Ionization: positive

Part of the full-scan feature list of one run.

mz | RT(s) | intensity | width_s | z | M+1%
485.376 | 890 | 4.7e1 | 8 | - | -
174.956 | 890 | 4.3e1 | 10 | - | -
515.420 | 890 | 3.6e1 | 8 | - | -
459.331 | 890 | 3.5e1 | 5 | - | -
424.357 | 890 | 6.6e1 | 12 | - | -
536.503 | 890 | 4.8e1 | 6 | - | -
562.513 | 890 | 4.3e1 | 9 | - | -
450.384 | 890 | 4.2e1 | 5 | - | -
578.538 | 890 | 3.9e1 | 5 | - | -
407.329 | 890 | 3.6e1 | 11 | - | -
174.959 | 890 | 3.4e1 | 7 | - | -
563.496 | 890 | 3.4e1 | 7 | - | -
357.257 | 890 | 3.4e1 | 8 | - | -
703.523 | 890 | 3.3e1 | 5 | - | -
658.507 | 891 | 6.9e1 | 3 | - | -
504.444 | 891 | 5.5e1 | 10 | - | -
548.494 | 891 | 5.2e1 | 11 | - | -
503.423 | 891 | 4.5e1 | 8 | - | -
440.354 | 891 | 9.7e1 | 4 | - | -
746.549 | 891 | 5.0e1 | 5 | - | -
600.461 | 891 | 4.7e1 | 5 | - | -
495.461 | 891 | 4.0e1 | 3 | - | -
442.424 | 891 | 3.5e1 | 14 | - | -
468.415 | 892 | 9.5e1 | 4 | - | -
115.963 | 892 | 4.9e1 | 9 | - | -
502.427 | 892 | 4.5e1 | 4 | - | -
409.342 | 892 | 3.4e1 | 3 | - | -
454.392 | 892 | 1.2e2 | 4 | - | -
528.409 | 892 | 9.9e1 | 25 | - | -
531.448 | 892 | 5.5e1 | 4 | - | -
519.447 | 892 | 4.1e1 | 7 | - | -
425.360 | 892 | 3.7e1 | 7 | - | -
487.364 | 893 | 5.9e1 | 7 | - | -
588.523 | 893 | 3.8e1 | 6 | - | -
622.601 | 893 | 3.3e1 | 4 | - | -
182.962 | 893 | 8.5e1 | 4 | - | -
702.522 | 893 | 6.0e1 | 5 | - | -
493.440 | 893 | 5.6e1 | 12 | - | -
451.388 | 893 | 5.6e1 | 6 | - | -
437.365 | 893 | 4.1e1 | 3 | - | -
